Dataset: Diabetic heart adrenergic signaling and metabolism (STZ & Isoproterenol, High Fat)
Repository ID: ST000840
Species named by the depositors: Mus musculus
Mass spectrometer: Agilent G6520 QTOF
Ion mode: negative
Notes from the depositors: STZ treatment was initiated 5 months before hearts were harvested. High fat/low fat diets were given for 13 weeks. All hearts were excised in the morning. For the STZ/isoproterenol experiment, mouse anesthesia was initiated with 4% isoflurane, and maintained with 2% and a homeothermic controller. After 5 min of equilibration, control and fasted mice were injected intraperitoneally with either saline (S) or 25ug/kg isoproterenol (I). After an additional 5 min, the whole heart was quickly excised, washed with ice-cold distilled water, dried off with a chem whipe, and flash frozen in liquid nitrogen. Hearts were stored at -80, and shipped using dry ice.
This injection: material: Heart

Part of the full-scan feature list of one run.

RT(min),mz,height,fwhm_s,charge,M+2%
4.29,313.219,6.0e2,7,-,-
4.30,171.136,7.1e2,25,-,-
4.32,785.626,9.8e2,68,1,-
4.33,392.292,1.0e3,36,1,-
4.33,280.983,6.9e2,7,-,-
4.33,138.020,6.2e2,11,-,-
4.33,1113.990,5.8e2,25,-,-
4.35,265.031,9.1e2,19,-,-
4.35,480.969,7.3e2,7,-,-
4.35,274.054,6.5e2,19,-,-
4.35,230.916,5.8e2,22,-,-
4.38,249.038,9.1e2,24,-,-
4.40,868.606,7.5e2,211,-,-
4.40,209.071,6.0e2,7,-,-
4.42,312.906,1.1e3,8,-,-
4.42,817.582,6.6e2,33,-,-
4.43,233.045,8.4e2,19,-,-
4.43,249.036,8.0e2,12,-,-
4.43,265.150,7.5e2,13,-,-
4.45,327.032,7.1e2,12,-,-
4.48,367.242,8.2e2,6,-,-
4.48,230.986,7.0e2,12,-,-
4.48,714.631,6.5e2,33,-,-
4.50,316.882,8.5e2,67,-,-
4.50,465.144,7.7e2,7,-,-
4.50,209.070,7.6e2,18,-,-
4.52,406.156,1.1e3,15,-,-
4.52,315.255,8.8e2,17,-,-
4.52,389.309,7.4e2,34,-,-
4.52,330.976,7.4e2,21,-,-
4.55,193.057,9.0e2,9,-,-
4.55,465.136,7.5e2,6,-,-
4.55,380.980,5.8e2,11,-,-
4.57,130.994,8.6e2,37,-,-
4.57,281.250,7.7e2,22,-,-
4.57,260.922,5.7e2,11,-,-
4.58,325.183,6.1e2,59,-,-
4.60,257.925,1.1e3,56,-,-
4.60,272.883,1.0e3,85,-,-
4.60,171.139,8.5e2,16,-,-
